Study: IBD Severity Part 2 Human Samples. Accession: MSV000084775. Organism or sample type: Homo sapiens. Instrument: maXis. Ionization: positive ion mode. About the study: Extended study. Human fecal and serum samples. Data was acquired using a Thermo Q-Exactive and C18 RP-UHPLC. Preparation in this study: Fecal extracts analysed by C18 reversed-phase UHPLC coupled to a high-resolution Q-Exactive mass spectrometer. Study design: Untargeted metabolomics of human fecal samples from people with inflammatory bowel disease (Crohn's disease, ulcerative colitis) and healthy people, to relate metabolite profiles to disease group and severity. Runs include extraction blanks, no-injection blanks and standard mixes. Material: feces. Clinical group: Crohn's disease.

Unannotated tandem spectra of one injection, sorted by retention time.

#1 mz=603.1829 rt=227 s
[97.075=15 129.056=25 174.998=22 197.127=23 238.050=15 246.053=15 273.076=70 274.082=29 295.059=23 323.108=16 329.950=16 331.101=100 337.048=28 389.042=21 415.079=15 473.077=28 483.112=37 490.028=22]

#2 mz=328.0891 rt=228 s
[98.975=10 112.990=8 143.003=15 147.044=15 153.019=30 185.016=8 231.059=21 242.007=8 262.930=7 273.076=32 274.077=9 288.155=25 314.132=100]

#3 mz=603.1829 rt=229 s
[201.030=10 273.075=34 289.087=11 295.056=35 296.063=17 331.104=100 332.109=12 337.046=10 377.904=10 437.189=10 438.468=11 457.122=14 483.118=35]

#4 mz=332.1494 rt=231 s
[71.050=4 175.068=4 176.077=4 188.051=4 189.045=8 191.058=5 203.061=13 204.069=27 205.082=10 217.043=6 217.077=5 217.112=4 231.057=100 232.058=14 245.110=36 246.109=7 273.100=4 286.133=7 288.152=23 294.126=6 314.131=46 315.132=9]

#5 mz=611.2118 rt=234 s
[71.050=4 85.029=9 129.055=8 153.019=12 177.056=9 195.030=7 263.055=5 303.087=100 304.091=19]

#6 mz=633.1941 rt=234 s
[85.029=8 147.065=5 153.019=7 303.087=74 304.095=9 325.076=13 326.071=7 327.081=5 331.101=100 332.100=8 341.031=6 377.056=9 395.067=12 401.079=5 419.065=10 476.115=26 483.111=31 487.118=9 503.089=12 622.022=10]

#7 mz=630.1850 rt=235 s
[71.049=3 85.029=10 129.054=9 147.065=6 252.047=3 303.086=72 304.093=16 316.070=5 325.073=11 331.069=4 331.102=15 332.104=3 345.096=4 401.083=8 431.137=4 449.143=7 465.140=10 476.115=100 477.118=29 479.131=3 485.116=4]

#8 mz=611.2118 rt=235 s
[71.050=5 85.029=9 129.056=6 153.019=14 177.055=8 195.030=6 263.056=6 303.087=100 304.090=19]

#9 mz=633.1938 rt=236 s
[85.029=9 153.019=11 177.054=5 219.018=5 303.088=52 304.090=11 325.072=19 331.101=100 332.106=7 359.045=10 377.061=12 395.067=8 401.084=6 419.063=5 476.116=10 483.111=28 484.120=8 487.120=7 503.082=7 521.097=5 522.101=5 622.032=6]

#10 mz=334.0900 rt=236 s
[163.067=4 177.054=4 205.080=10 217.040=15 217.083=5 230.052=10 231.059=9 241.099=9 245.112=28 246.108=4 268.145=7 288.151=49 289.153=7 294.902=4 295.193=4 303.091=7 314.132=42 316.109=100 317.112=16 318.118=4 332.137=36]

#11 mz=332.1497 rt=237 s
[189.051=6 204.070=22 205.079=11 210.041=10 217.042=100 218.040=7 218.081=8 223.087=7 230.048=20 231.058=47 232.925=6 235.057=6 245.073=8 245.108=26 246.113=17 247.044=6 288.151=12 294.121=6 314.133=23 315.143=11 316.109=91 317.113=13]

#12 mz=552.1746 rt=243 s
[197.116=5 314.132=7 331.175=4 332.142=7 333.161=5 345.163=4 358.119=39 359.119=16 376.131=100 376.184=4 377.131=22 378.138=7 421.350=5 449.865=5 552.167=5]

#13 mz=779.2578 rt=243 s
[157.085=19 158.995=9 449.159=13 450.171=5 467.170=9 468.176=6 485.185=36 486.181=11 527.196=9 528.208=9 589.194=6 590.198=4 613.192=27 614.203=15 622.019=5 631.207=100 632.209=36 633.205=5 635.218=5 649.222=5 733.235=9 751.256=8]

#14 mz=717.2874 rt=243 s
[135.008=11 203.052=71 358.190=14 385.195=19 399.181=14 433.192=45 434.212=16 459.198=13 463.212=15 477.185=16 493.224=80 494.220=26 511.229=12 519.208=18 537.207=100 538.219=44 539.211=12 555.218=50 622.024=15 655.266=14 673.275=21 674.280=21]

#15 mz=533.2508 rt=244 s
[95.014=23 95.049=11 121.066=11 157.102=20 159.078=12 161.061=100 175.077=21 177.129=11 183.084=12 183.113=11 185.098=15 187.074=13 205.050=14 215.105=17 241.122=11 263.142=13 297.147=12 321.183=18 349.186=12 369.206=15 377.173=12 393.202=11]

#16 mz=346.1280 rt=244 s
[216.037=11 217.042=87 218.047=21 231.059=9 234.048=6 235.053=8 242.053=5 245.066=8 258.067=35 276.081=6 286.064=31 287.071=55 289.079=5 300.119=8 328.110=100 329.112=30 330.112=6]

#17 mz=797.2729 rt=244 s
[177.010=10 449.184=9 467.174=35 485.184=32 503.197=59 504.200=12 521.208=12 527.194=29 528.195=13 545.206=100 546.204=53 563.209=8 571.182=8 589.188=9 631.199=26 632.207=8 649.217=24 650.226=11 651.225=8 751.244=21 757.266=9 769.257=11]

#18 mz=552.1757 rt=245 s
[109.064=4 161.059=8 193.092=4 205.050=5 285.080=4 293.197=4 314.124=5 332.141=11 333.020=4 333.158=5 339.204=5 341.212=6 351.158=5 358.121=30 359.115=4 376.131=100 377.136=21]

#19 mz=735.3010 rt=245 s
[203.054=79 432.213=8 433.197=12 451.210=53 452.218=22 459.201=12 469.219=13 477.196=8 485.187=12 493.228=19 495.201=12 496.207=9 511.231=100 512.234=36 513.222=18 555.218=90 556.222=36 573.230=32 673.284=11 691.295=59 692.300=19 693.296=10]

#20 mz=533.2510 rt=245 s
[95.012=18 105.072=15 107.049=14 119.084=14 133.064=14 159.080=14 161.059=100 162.064=21 173.094=17 175.074=25 187.076=22 187.112=13 197.095=17 215.108=32 227.111=14 229.121=14 243.102=17 265.126=21 279.139=16 297.155=14 377.175=13 385.202=16]

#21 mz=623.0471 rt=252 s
[331.956=7 351.964=6 393.973=17 413.981=11 415.973=11 455.990=21 457.984=6 475.995=21 477.991=36 540.006=100 541.007=12 558.018=31]

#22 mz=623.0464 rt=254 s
[289.944=5 331.956=10 351.962=9 373.966=5 393.974=21 395.965=4 413.975=12 415.976=11 455.988=15 457.987=5 475.995=18 477.990=37 478.986=6 540.006=100 541.009=15 558.017=31 559.021=6]

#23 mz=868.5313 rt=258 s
[622.022=100]

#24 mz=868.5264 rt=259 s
[545.204=100 825.056=82]

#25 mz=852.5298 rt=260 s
[850.510=100]

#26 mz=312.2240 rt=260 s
[65.039=9 85.029=13 92.050=34 93.056=4 96.045=3 108.045=61 109.047=5 121.100=3 124.049=3 127.052=8 141.053=15 154.061=17 155.068=8 156.013=38 156.078=100 157.015=5 157.079=4 172.079=4 173.060=18 218.023=7 245.103=10 246.110=4]

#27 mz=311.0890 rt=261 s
[65.039=8 80.051=4 92.050=43 93.056=5 99.056=3 108.045=57 109.047=5 110.060=4 127.051=4 141.054=9 154.062=19 155.068=4 156.012=22 156.077=100 157.079=6 173.059=14 218.023=5 230.081=5 245.105=4]

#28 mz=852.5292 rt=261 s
[341.034=100]

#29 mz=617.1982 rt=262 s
[188.915=4 250.912=4 270.000=4 277.002=4 309.071=4 310.078=4 331.101=12 331.955=13 349.960=4 351.962=5 393.970=21 413.972=13 415.974=13 416.961=4 455.987=20 476.002=14 477.990=31 483.112=5 538.006=5 540.008=100 558.015=36 602.014=4]

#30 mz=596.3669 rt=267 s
[126.096=5 166.082=4 180.106=5 309.152=5 343.165=18 344.172=48 345.178=57 346.182=9 347.034=4 421.466=5 468.249=7 469.253=11 470.266=100 471.268=36 472.273=11 510.789=4 578.314=4 593.331=10]

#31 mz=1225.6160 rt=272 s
[147.066=4 273.105=3 309.119=19 310.121=6 325.116=4 413.304=23 414.308=5 431.316=100 432.318=26 433.323=6 471.175=5 575.356=6 577.367=5 593.368=31 594.373=14 595.374=4 739.433=5]

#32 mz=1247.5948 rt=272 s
[431.309=93 594.376=100 1245.200=93]

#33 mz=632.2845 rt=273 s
[113.058=7 129.056=16 145.053=15 398.164=16 423.083=12 431.309=8 469.207=25 469.718=11 471.190=34 471.688=47 472.206=8 513.215=27 513.724=12 514.209=9 525.115=11 534.238=11 542.238=100 542.736=42 543.242=19 551.248=30 551.746=19 622.025=8]

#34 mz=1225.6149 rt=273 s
[273.099=4 309.118=17 325.111=5 413.304=18 414.303=7 431.317=100 432.319=33 433.325=3 471.171=4 472.184=4 575.351=11 576.364=4 593.365=29 594.371=19 739.431=6]

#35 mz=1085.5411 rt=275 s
[644.022=100]

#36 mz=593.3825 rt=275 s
[113.060=7 121.101=9 147.075=5 159.115=6 221.018=4 253.195=20 254.197=5 271.206=100 272.210=17 276.883=4 355.262=22 356.266=6 387.220=4 395.293=8 397.315=7 403.136=5 413.308=44 414.309=15 415.325=6 431.311=33 432.323=12 575.363=5]

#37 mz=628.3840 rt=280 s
[158.082=5 209.133=4 213.167=3 227.144=6 227.180=4 319.242=13 320.245=3 337.254=40 338.257=11 412.285=100 413.288=29 414.291=4 430.295=23 431.299=7 448.307=4]

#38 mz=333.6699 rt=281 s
[79.056=20 85.029=19 93.070=18 98.975=33 105.071=24 107.086=77 147.119=32 158.998=49 159.119=17 174.009=29 177.006=30 226.122=34 235.130=19 244.132=100 245.112=27 253.137=61 265.138=36 274.144=17 288.152=35 324.657=64 325.159=27 332.140=21]

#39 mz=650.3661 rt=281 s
[227.140=10 337.253=24 338.259=9 412.285=58 413.283=14 430.297=34 431.297=11 486.253=9 488.298=26 489.300=12 504.266=17 554.247=100 555.250=33 556.251=21 572.258=10 575.318=19 612.207=10 632.338=26 633.369=13]

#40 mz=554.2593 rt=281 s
[484.269=8 500.216=12 518.229=27 519.224=10 536.237=100 537.241=44 538.243=16]

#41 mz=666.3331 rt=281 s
[138.094=17 140.068=24 486.252=22 488.293=28 489.313=24 504.264=100 505.268=29 523.219=15 533.452=20 554.244=38 618.224=18 619.224=15 622.035=60 640.264=15 664.235=15 664.331=20]

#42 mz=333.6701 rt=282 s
[81.070=32 83.086=19 98.977=32 105.071=23 107.086=55 109.102=24 121.102=24 158.996=52 177.007=45 192.020=36 206.115=19 226.121=22 231.146=21 235.129=41 244.134=100 245.111=25 253.137=91 260.128=18 265.136=36 288.152=20 308.116=21 324.657=34]

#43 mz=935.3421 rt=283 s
[233.177=3 297.127=3 299.141=12 475.173=36 476.177=7 560.265=5 583.256=78 584.257=43 585.261=4 667.313=3 742.288=4 759.287=100 760.288=65 761.292=16 762.288=4]

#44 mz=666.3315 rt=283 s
[486.247=34 488.299=86 490.312=17 504.258=100 522.280=21 533.201=22 554.243=31 576.221=25 612.175=16 618.227=24 622.022=23 623.021=19 630.253=16 664.318=18]

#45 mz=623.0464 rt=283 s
[269.936=5 331.953=8 337.253=10 351.962=7 393.971=17 395.966=5 412.285=18 413.978=9 415.974=11 455.989=19 457.982=5 475.994=21 477.991=44 540.006=100 541.008=12 558.018=36 576.230=5]

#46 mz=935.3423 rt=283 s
[297.125=5 299.141=13 475.169=28 476.174=15 581.195=4 583.255=79 584.263=34 742.280=7 755.967=4 759.287=100 760.285=47 761.296=19 808.027=4]

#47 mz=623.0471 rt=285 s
[159.077=5 289.946=6 331.954=8 337.258=5 351.962=7 393.970=14 394.278=9 413.977=12 415.973=11 455.987=22 457.989=7 475.994=24 477.991=39 540.007=100 541.014=10 558.016=35]

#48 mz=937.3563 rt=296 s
[299.141=19 475.171=100 476.179=34 584.247=8 759.305=6 760.301=8 794.093=5 935.317=11]

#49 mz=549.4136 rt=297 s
[115.088=29 116.068=27 149.145=27 158.094=100 175.121=57 215.181=30 217.086=26 293.137=34 321.260=30 454.289=86 460.739=27 472.357=32 496.352=68 531.383=79 532.389=32 532.588=34]

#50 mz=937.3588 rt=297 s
[299.140=33 300.148=11 457.167=6 475.171=100 476.178=28 586.276=4 759.293=3 760.293=3 935.320=5]

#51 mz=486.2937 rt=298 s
[227.139=26 269.128=29 299.140=69 300.145=22 325.088=28 333.093=28 338.266=20 413.262=36 468.275=100 470.292=37]

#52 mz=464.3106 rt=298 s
[76.043=18 133.102=19 157.102=22 158.083=30 159.119=43 161.134=19 199.146=17 201.164=20 209.134=22 211.150=27 213.166=32 225.165=43 227.144=32 229.160=19 243.174=18 319.243=46 320.241=15 337.253=100 355.261=25 412.284=64 413.289=17 430.297=22]

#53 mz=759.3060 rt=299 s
[297.126=16 299.138=4 583.256=100 584.255=45 585.264=8 741.271=7 742.274=4]

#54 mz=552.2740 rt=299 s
[355.269=4 412.280=3 454.293=100 455.297=31 472.307=4 504.268=16 514.251=3 522.278=4 549.401=11 550.406=12]

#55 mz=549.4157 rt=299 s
[64.979=6 339.278=8 406.230=6 454.290=100 455.296=11 486.251=8 487.262=11 488.290=12 504.259=29 504.760=5 505.264=16 510.279=18 511.295=10 514.261=8 522.279=6 523.276=6 526.686=5 533.737=8]

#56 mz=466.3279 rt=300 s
[76.040=12 145.102=13 157.102=11 158.082=29 159.117=18 171.118=11 185.133=13 199.149=30 209.133=41 211.149=20 213.165=36 225.165=15 227.144=41 227.181=19 241.196=11 295.243=13 319.243=56 320.246=17 337.253=94 338.257=28 412.285=100 413.288=29]

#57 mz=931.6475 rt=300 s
[337.253=10 412.285=76 413.289=21 414.293=4 430.296=97 431.299=27 432.302=5 448.307=59 449.310=16 466.316=100 467.320=30 468.322=5]

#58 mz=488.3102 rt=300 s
[158.082=13 161.133=7 199.151=12 209.133=14 210.138=7 211.149=8 213.164=14 227.144=21 227.179=10 241.158=7 319.244=30 337.253=61 338.256=21 412.285=89 413.270=100 414.272=32 430.296=15 431.285=9 468.243=10 470.288=99 471.291=30 486.253=47]

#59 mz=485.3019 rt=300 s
[158.083=3 227.144=4 319.243=11 337.253=34 338.256=8 412.285=100 413.287=32 414.292=6 430.296=34 431.299=11 448.306=7 470.287=8]

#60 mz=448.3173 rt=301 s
[121.103=26 133.102=20 147.118=32 158.082=41 159.117=31 161.133=23 199.149=47 201.165=28 209.134=52 211.148=29 213.166=54 225.165=28 227.144=46 227.180=39 319.243=68 321.256=22 337.253=100 338.256=31 339.268=26 412.284=73 413.286=29 414.302=28]

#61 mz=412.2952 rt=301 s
[105.071=41 119.086=63 133.102=47 147.118=36 157.101=62 158.082=70 159.118=73 161.134=34 171.117=45 183.118=42 185.133=62 199.149=60 201.165=51 209.132=97 211.150=65 213.164=75 227.145=32 227.180=53 293.229=33 295.240=39 319.243=82 337.253=100]

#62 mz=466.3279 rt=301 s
[76.040=14 147.118=12 157.102=14 158.082=30 159.118=19 171.117=12 185.133=13 199.149=30 209.133=42 211.149=20 213.165=32 225.165=16 227.144=42 227.180=19 229.160=12 241.196=13 319.243=56 320.246=16 337.253=96 338.257=29 412.285=100 413.288=32]

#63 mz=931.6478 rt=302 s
[337.254=9 412.285=85 413.289=24 414.294=4 430.296=100 431.300=31 432.303=4 448.307=58 449.309=17 466.317=98 467.320=31 468.323=5 475.171=4]
